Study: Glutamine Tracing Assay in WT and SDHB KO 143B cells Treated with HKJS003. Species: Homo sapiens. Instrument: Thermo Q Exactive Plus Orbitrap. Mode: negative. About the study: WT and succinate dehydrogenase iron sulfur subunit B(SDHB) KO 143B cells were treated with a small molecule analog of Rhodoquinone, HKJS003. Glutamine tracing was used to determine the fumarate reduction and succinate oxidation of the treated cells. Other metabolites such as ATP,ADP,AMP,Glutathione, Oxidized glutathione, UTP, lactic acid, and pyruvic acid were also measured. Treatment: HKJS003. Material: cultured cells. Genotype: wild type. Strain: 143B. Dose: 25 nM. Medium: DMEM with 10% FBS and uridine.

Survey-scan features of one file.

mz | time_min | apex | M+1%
97.028 | 5.25 | 6.6e4 | -
279.100 | 5.25 | 6.0e4 | -
155.071 | 5.25 | 5.9e4 | -
178.903 | 5.25 | 5.7e4 | -
160.087 | 5.25 | 5.6e4 | -
260.115 | 5.25 | 5.1e4 | -
71.013 | 5.27 | 1.5e5 | -
149.054 | 5.27 | 1.3e5 | -
226.084 | 5.27 | 1.1e5 | -
149.082 | 5.27 | 8.4e4 | -
112.998 | 5.27 | 8.2e4 | -
207.012 | 5.27 | 7.2e4 | -
221.012 | 5.27 | 6.1e4 | -
233.068 | 5.27 | 5.5e4 | -
146.045 | 5.30 | 1.7e5 | -
192.998 | 5.30 | 8.0e4 | -
103.039 | 5.32 | 1.5e5 | -
72.992 | 5.32 | 1.2e5 | -
132.029 | 5.32 | 1.0e5 | -
136.014 | 5.32 | 9.6e4 | -
73.016 | 5.32 | 9.5e4 | -
151.070 | 5.32 | 7.9e4 | -
93.027 | 5.32 | 7.9e4 | -
111.044 | 5.32 | 7.0e4 | -
137.054 | 5.32 | 6.9e4 | -
194.939 | 5.32 | 5.8e4 | -
76.987 | 5.34 | 2.0e5 | -
108.044 | 5.34 | 1.3e5 | -
106.044 | 5.34 | 1.1e5 | -
172.142 | 5.34 | 1.1e5 | -
152.001 | 5.34 | 9.4e4 | -
187.081 | 5.34 | 8.8e4 | -
206.068 | 5.34 | 8.5e4 | -
207.088 | 5.34 | 8.3e4 | -
199.098 | 5.34 | 8.2e4 | -
139.014 | 5.34 | 7.6e4 | -
169.123 | 5.34 | 6.0e4 | -
215.105 | 5.34 | 5.8e4 | -
190.050 | 5.34 | 5.5e4 | -
115.014 | 5.37 | 2.7e5 | -
109.003 | 5.37 | 1.3e5 | -
145.086 | 5.37 | 7.1e4 | -
170.072 | 5.37 | 6.4e4 | -
192.077 | 5.37 | 5.9e4 | -
140.034 | 5.37 | 5.4e4 | -
215.064 | 5.39 | 2.0e5 | -
132.039 | 5.39 | 1.5e5 | -
218.068 | 5.39 | 1.3e5 | -
186.067 | 5.39 | 7.9e4 | -
216.053 | 5.39 | 7.7e4 | -
188.082 | 5.39 | 7.5e4 | -
103.034 | 5.39 | 6.9e4 | -
180.989 | 5.39 | 6.6e4 | -
238.073 | 5.39 | 6.5e4 | -
215.057 | 5.39 | 6.4e4 | -
283.164 | 5.42 | 1.5e5 | -
139.975 | 5.42 | 7.2e4 | -
170.079 | 5.42 | 7.1e4 | -
276.044 | 5.42 | 6.6e4 | -
219.077 | 5.44 | 1.4e5 | -
97.028 | 5.44 | 7.2e4 | -
122.054 | 5.44 | 5.9e4 | -
304.053 | 5.46 | 8.9e4 | -
194.939 | 5.46 | 6.7e4 | -
123.067 | 5.46 | 6.1e4 | -
169.123 | 5.46 | 5.8e4 | -
121.003 | 5.49 | 6.2e4 | -
183.138 | 5.49 | 5.3e4 | -
103.998 | 5.51 | 7.2e4 | -
155.071 | 5.51 | 6.1e4 | -
178.903 | 5.54 | 6.3e4 | -
198.954 | 5.54 | 5.6e4 | -
145.086 | 5.54 | 5.5e4 | -
246.076 | 5.56 | 1.7e5 | -
217.083 | 5.56 | 1.3e5 | -
135.038 | 5.56 | 8.7e4 | -
74.992 | 5.56 | 7.3e4 | -
112.003 | 5.56 | 7.0e4 | -
164.065 | 5.56 | 6.9e4 | -
309.072 | 5.56 | 6.6e4 | -
99.044 | 5.56 | 6.5e4 | -
268.058 | 5.56 | 6.2e4 | -
117.928 | 5.56 | 6.2e4 | -
192.077 | 5.56 | 5.9e4 | -
186.157 | 5.56 | 5.7e4 | -
90.970 | 5.56 | 5.6e4 | -
168.049 | 5.58 | 6.0e4 | -
137.054 | 5.58 | 6.0e4 | -
223.090 | 5.59 | 1.8e5 | -
197.058 | 5.61 | 6.4e4 | -
223.097 | 5.61 | 6.2e4 | -
287.090 | 5.61 | 5.9e4 | -
266.090 | 5.61 | 5.1e4 | -
219.026 | 5.63 | 2.0e5 | -
129.031 | 5.63 | 1.8e5 | -
196.023 | 5.63 | 1.1e5 | -
150.016 | 5.63 | 1.1e5 | -
287.126 | 5.63 | 8.7e4 | -
213.013 | 5.63 | 8.5e4 | -
261.996 | 5.63 | 5.7e4 | -
88.003 | 5.63 | 5.7e4 | -
132.041 | 5.66 | 1.1e5 | -
156.030 | 5.68 | 2.9e5 | -
176.056 | 5.68 | 1.8e5 | -
308.015 | 5.68 | 1.7e5 | -
108.032 | 5.68 | 1.3e5 | -
131.044 | 5.68 | 1.1e5 | -
291.088 | 5.68 | 1.1e5 | -
285.074 | 5.68 | 1.0e5 | -
302.001 | 5.68 | 8.6e4 | -
151.070 | 5.68 | 7.7e4 | -
111.044 | 5.68 | 7.2e4 | -
283.095 | 5.68 | 6.7e4 | -
155.071 | 5.68 | 6.1e4 | -
252.090 | 5.68 | 6.0e4 | -
254.116 | 5.68 | 5.5e4 | -
100.998 | 5.70 | 1.8e5 | -
115.029 | 5.70 | 1.3e5 | -
118.004 | 5.70 | 1.1e5 | -
119.043 | 5.70 | 9.8e4 | -
140.071 | 5.70 | 8.0e4 | -
174.041 | 5.70 | 7.9e4 | -
119.035 | 5.70 | 7.9e4 | -
181.051 | 5.70 | 7.8e4 | -
73.016 | 5.70 | 7.2e4 | -
170.072 | 5.70 | 6.9e4 | -
72.992 | 5.70 | 6.1e4 | -
163.051 | 5.70 | 5.8e4 | -
267.074 | 5.71 | 8.2e4 | -
117.020 | 5.73 | 2.9e5 | -
190.062 | 5.73 | 1.0e5 | -
130.081 | 5.73 | 8.8e4 | -
110.975 | 5.73 | 8.4e4 | -
122.054 | 5.73 | 8.0e4 | -
219.089 | 5.73 | 7.8e4 | -
112.998 | 5.73 | 7.3e4 | -
128.071 | 5.73 | 6.8e4 | -
188.082 | 5.73 | 6.7e4 | -
164.057 | 5.73 | 6.6e4 | -
126.904 | 5.73 | 5.9e4 | -
485.135 | 5.73 | 5.6e4 | -
208.028 | 5.75 | 1.7e5 | -
149.082 | 5.75 | 8.7e4 | -
94.040 | 5.75 | 8.6e4 | -
153.091 | 5.75 | 7.7e4 | -
186.067 | 5.75 | 5.4e4 | -
299.069 | 5.75 | 5.3e4 | -
87.019 | 5.75 | 5.1e4 | -
137.986 | 5.78 | 1.1e5 | -
305.083 | 5.78 | 1.0e5 | -
130.093 | 5.78 | 6.2e4 | -
139.975 | 5.78 | 6.2e4 | -
135.944 | 5.78 | 6.0e4 | -
180.989 | 5.78 | 5.9e4 | -
208.934 | 5.78 | 5.8e4 | -
213.149 | 5.78 | 5.7e4 | -
301.121 | 5.78 | 7.0e4 | -
294.001 | 5.80 | 5.8e4 | -
188.036 | 5.82 | 1.7e5 | -
150.039 | 5.82 | 1.4e5 | -
137.054 | 5.82 | 5.6e4 | -
319.077 | 5.83 | 2.5e5 | 10
117.020 | 5.85 | 2.4e5 | -
168.041 | 5.85 | 8.2e4 | -
151.070 | 5.85 | 7.0e4 | -
178.072 | 5.85 | 6.6e4 | -
112.003 | 5.85 | 6.2e4 | -
136.014 | 5.85 | 6.0e4 | -
152.082 | 5.85 | 5.5e4 | -
374.116 | 5.85 | 7.6e4 | 22
233.021 | 5.87 | 2.3e5 | -
187.073 | 5.87 | 1.3e5 | -
149.040 | 5.87 | 8.6e4 | -
207.012 | 5.87 | 7.1e4 | -
164.065 | 5.87 | 6.4e4 | -
214.109 | 5.87 | 6.3e4 | -
225.064 | 5.90 | 3.0e5 | -
150.043 | 5.90 | 8.0e4 | -
265.057 | 5.92 | 9.5e4 | -
117.928 | 5.92 | 6.0e4 | -
132.033 | 5.92 | 5.5e4 | -
169.086 | 5.92 | 5.3e4 | -
99.008 | 5.92 | 5.2e4 | -
147.048 | 5.94 | 1.9e5 | -
176.002 | 5.94 | 1.0e5 | -
100.998 | 5.94 | 8.0e4 | -
192.033 | 5.94 | 6.8e4 | -
77.968 | 5.94 | 5.3e4 | -
231.023 | 5.97 | 1.6e5 | -
104.034 | 5.97 | 6.9e4 | -
168.027 | 5.99 | 9.4e4 | -
206.163 | 5.99 | 5.5e4 | -
116.034 | 6.02 | 3.1e5 | -
147.042 | 6.02 | 9.6e4 | -
203.067 | 6.02 | 8.2e4 | -
124.990 | 6.02 | 7.6e4 | -
113.023 | 6.02 | 7.6e4 | -
130.094 | 6.02 | 7.0e4 | -
150.001 | 6.02 | 5.4e4 | -
189.040 | 6.04 | 1.5e5 | -
119.043 | 6.04 | 9.9e4 | -
197.058 | 6.04 | 8.3e4 | -
149.082 | 6.04 | 7.7e4 | -
123.038 | 6.04 | 7.7e4 | -
84.044 | 6.04 | 7.2e4 | -
159.102 | 6.04 | 7.1e4 | -
174.041 | 6.04 | 6.6e4 | -
72.992 | 6.04 | 6.5e4 | -
129.030 | 6.04 | 6.2e4 | -
167.045 | 6.04 | 6.0e4 | -
188.082 | 6.04 | 5.9e4 | -
182.056 | 6.04 | 5.9e4 | -
221.068 | 6.04 | 5.7e4 | -
170.072 | 6.04 | 5.4e4 | -
192.089 | 6.04 | 5.4e4 | -
134.054 | 6.04 | 5.3e4 | -
211.134 | 6.04 | 5.2e4 | -
117.020 | 6.06 | 2.8e5 | -
93.045 | 6.06 | 1.5e5 | -
167.034 | 6.06 | 1.1e5 | -
106.036 | 6.11 | 8.6e4 | -
244.906 | 6.11 | 7.3e4 | -
106.044 | 6.11 | 7.2e4 | -
213.149 | 6.11 | 6.0e4 | -
178.903 | 6.11 | 5.4e4 | -
242.078 | 6.14 | 1.6e5 | -
136.039 | 6.16 | 5.3e4 | -
145.086 | 6.19 | 6.2e4 | -
207.012 | 6.19 | 6.2e4 | -
90.932 | 6.19 | 6.2e4 | -
220.084 | 6.19 | 5.7e4 | -
109.003 | 6.21 | 8.4e4 | -
160.070 | 6.21 | 6.9e4 | -
92.013 | 6.21 | 5.8e4 | -
111.044 | 6.21 | 5.5e4 | -
117.928 | 6.21 | 5.3e4 | -
215.057 | 6.21 | 5.1e4 | -
228.932 | 6.23 | 1.5e5 | -
151.039 | 6.23 | 5.5e4 | -
162.959 | 6.26 | 2.5e5 | -
180.033 | 6.26 | 1.4e5 | -
234.932 | 6.26 | 5.8e4 | -
122.967 | 6.28 | 1.3e5 | -
180.957 | 6.28 | 1.1e5 | -
125.071 | 6.28 | 6.6e4 | -
208.934 | 6.28 | 5.5e4 | -
117.020 | 6.31 | 1.9e5 | -
100.998 | 6.31 | 1.1e5 | -
84.019 | 6.31 | 1.1e5 | -
76.987 | 6.31 | 9.9e4 | -
97.003 | 6.31 | 9.6e4 | -
119.035 | 6.31 | 8.8e4 | -
204.913 | 6.31 | 8.6e4 | -
135.038 | 6.31 | 8.0e4 | -
140.965 | 6.31 | 7.3e4 | -
136.014 | 6.31 | 6.9e4 | -
72.992 | 6.31 | 6.8e4 | -
182.056 | 6.31 | 6.1e4 | -
216.052 | 6.31 | 5.7e4 | -
152.082 | 6.31 | 5.5e4 | -
186.067 | 6.31 | 5.5e4 | -
211.134 | 6.31 | 5.4e4 | -
188.082 | 6.31 | 5.4e4 | -
146.081 | 6.33 | 8.9e4 | -
133.065 | 6.33 | 7.3e4 | -
91.930 | 6.33 | 5.5e4 | -
99.008 | 6.35 | 5.3e4 | -
134.054 | 6.38 | 7.2e4 | -
195.067 | 6.38 | 5.8e4 | -
178.933 | 6.38 | 5.7e4 | -
117.928 | 6.40 | 6.1e4 | -
124.039 | 6.40 | 6.0e4 | -
213.149 | 6.40 | 5.8e4 | -
153.066 | 6.40 | 5.7e4 | -
109.003 | 6.43 | 1.2e5 | -
72.992 | 6.43 | 9.3e4 | -
168.077 | 6.43 | 7.0e4 | -
97.028 | 6.43 | 6.7e4 | -
112.003 | 6.43 | 6.5e4 | -
182.056 | 6.43 | 6.4e4 | -
290.037 | 6.45 | 7.2e4 | -
112.998 | 6.45 | 6.1e4 | -
117.020 | 6.48 | 2.2e5 | -
152.995 | 6.48 | 1.2e5 | -
151.039 | 6.48 | 7.8e4 | -
206.163 | 6.48 | 6.2e4 | -
116.079 | 6.48 | 6.0e4 | -
208.934 | 6.48 | 5.3e4 | -
283.079 | 6.48 | 5.1e4 | -
116.066 | 6.50 | 7.1e4 | -
168.049 | 6.50 | 5.9e4 | -
135.011 | 6.50 | 5.4e4 | -
194.939 | 6.52 | 1.2e5 | -
99.044 | 6.52 | 7.4e4 | -
169.086 | 6.52 | 5.5e4 | -
255.133 | 6.55 | 2.2e5 | 9
131.070 | 6.55 | 9.5e4 | -
201.049 | 6.55 | 9.2e4 | -
156.063 | 6.55 | 6.4e4 | -
158.054 | 6.57 | 1.6e5 | -
74.992 | 6.57 | 1.4e5 | -
222.078 | 6.57 | 1.2e5 | -
206.046 | 6.57 | 9.6e4 | -
176.065 | 6.57 | 9.4e4 | -
142.050 | 6.57 | 7.7e4 | -
139.975 | 6.57 | 6.8e4 | -
111.044 | 6.57 | 6.7e4 | -
238.074 | 6.57 | 6.3e4 | -
140.965 | 6.57 | 6.0e4 | -
134.972 | 6.57 | 5.2e4 | -
117.020 | 6.60 | 3.0e5 | -
135.030 | 6.60 | 2.5e5 | -
242.105 | 6.60 | 1.7e5 | -
172.051 | 6.60 | 1.4e5 | -
197.083 | 6.60 | 1.2e5 | -
187.073 | 6.60 | 1.1e5 | -
201.089 | 6.60 | 1.1e5 | -
123.030 | 6.60 | 1.1e5 | -
94.040 | 6.60 | 1.1e5 | -
131.043 | 6.60 | 1.0e5 | -
109.003 | 6.60 | 9.4e4 | -
84.027 | 6.60 | 9.0e4 | -
215.068 | 6.60 | 8.6e4 | -
144.110 | 6.60 | 8.5e4 | -
149.082 | 6.60 | 8.4e4 | -
135.038 | 6.60 | 8.4e4 | -
160.070 | 6.60 | 7.8e4 | -
119.035 | 6.60 | 7.8e4 | -
123.038 | 6.60 | 7.6e4 | -
217.084 | 6.60 | 7.6e4 | -
188.082 | 6.60 | 7.4e4 | -
174.030 | 6.60 | 7.3e4 | -
192.077 | 6.60 | 7.2e4 | -
121.003 | 6.60 | 7.2e4 | -
216.052 | 6.60 | 6.9e4 | -
123.067 | 6.60 | 6.7e4 | -
151.070 | 6.60 | 6.7e4 | -
178.073 | 6.60 | 6.4e4 | -
131.060 | 6.60 | 6.3e4 | -
190.081 | 6.60 | 6.2e4 | -
186.042 | 6.60 | 5.6e4 | -
99.008 | 6.60 | 5.4e4 | -
282.085 | 6.62 | 1.3e5 | -
93.045 | 6.62 | 1.1e5 | -
220.084 | 6.62 | 1.1e5 | -
137.071 | 6.62 | 9.8e4 | -
206.068 | 6.62 | 9.2e4 | -
140.034 | 6.62 | 7.9e4 | -
136.014 | 6.62 | 7.4e4 | -
213.149 | 6.62 | 6.9e4 | -
107.060 | 6.62 | 6.8e4 | -
169.086 | 6.64 | 6.5e4 | -
150.001 | 6.64 | 6.3e4 | -
164.115 | 6.69 | 7.2e4 | -
155.071 | 6.69 | 6.3e4 | -
101.034 | 6.69 | 5.9e4 | -
103.998 | 6.72 | 8.7e4 | -
130.094 | 6.72 | 6.4e4 | -
198.954 | 6.72 | 6.2e4 | -
246.100 | 6.74 | 9.6e4 | -
199.133 | 6.74 | 8.2e4 | -
149.082 | 6.74 | 7.5e4 | -
112.998 | 6.74 | 6.6e4 | -
137.054 | 6.74 | 6.4e4 | -
153.066 | 6.74 | 6.2e4 | -
239.069 | 6.74 | 6.0e4 | -
234.100 | 6.76 | 8.4e4 | -
187.073 | 6.76 | 8.0e4 | -
273.111 | 6.76 | 7.4e4 | -
124.039 | 6.76 | 6.2e4 | -
260.115 | 6.76 | 6.1e4 | -
229.073 | 6.76 | 5.9e4 | -
235.074 | 6.76 | 5.8e4 | -
103.034 | 6.76 | 5.7e4 | -
87.019 | 6.76 | 5.5e4 | -
118.062 | 6.79 | 1.6e5 | -
336.899 | 6.79 | 7.0e4 | -
115.052 | 6.81 | 3.1e5 | -
117.065 | 6.81 | 2.0e5 | -
170.996 | 6.81 | 2.0e5 | -
421.079 | 6.81 | 1.1e5 | -
133.065 | 6.81 | 6.9e4 | -
300.026 | 6.81 | 6.5e4 | -
73.016 | 6.81 | 6.3e4 | -
514.225 | 6.81 | 5.4e4 | 33
165.019 | 6.81 | 5.4e4 | -
499.150 | 6.81 | 5.1e4 | -
406.903 | 6.82 | 6.5e4 | -
117.020 | 6.84 | 2.5e5 | -
399.097 | 6.84 | 2.3e5 | 23
212.023 | 6.84 | 1.9e5 | -
218.022 | 6.84 | 1.5e5 | -
163.039 | 6.84 | 1.5e5 | -
187.108 | 6.84 | 1.2e5 | -
218.068 | 6.84 | 1.0e5 | -
150.055 | 6.84 | 1.0e5 | -
248.054 | 6.84 | 9.9e4 | -
181.051 | 6.84 | 9.7e4 | -
427.087 | 6.84 | 9.0e4 | 19
164.065 | 6.84 | 8.2e4 | -
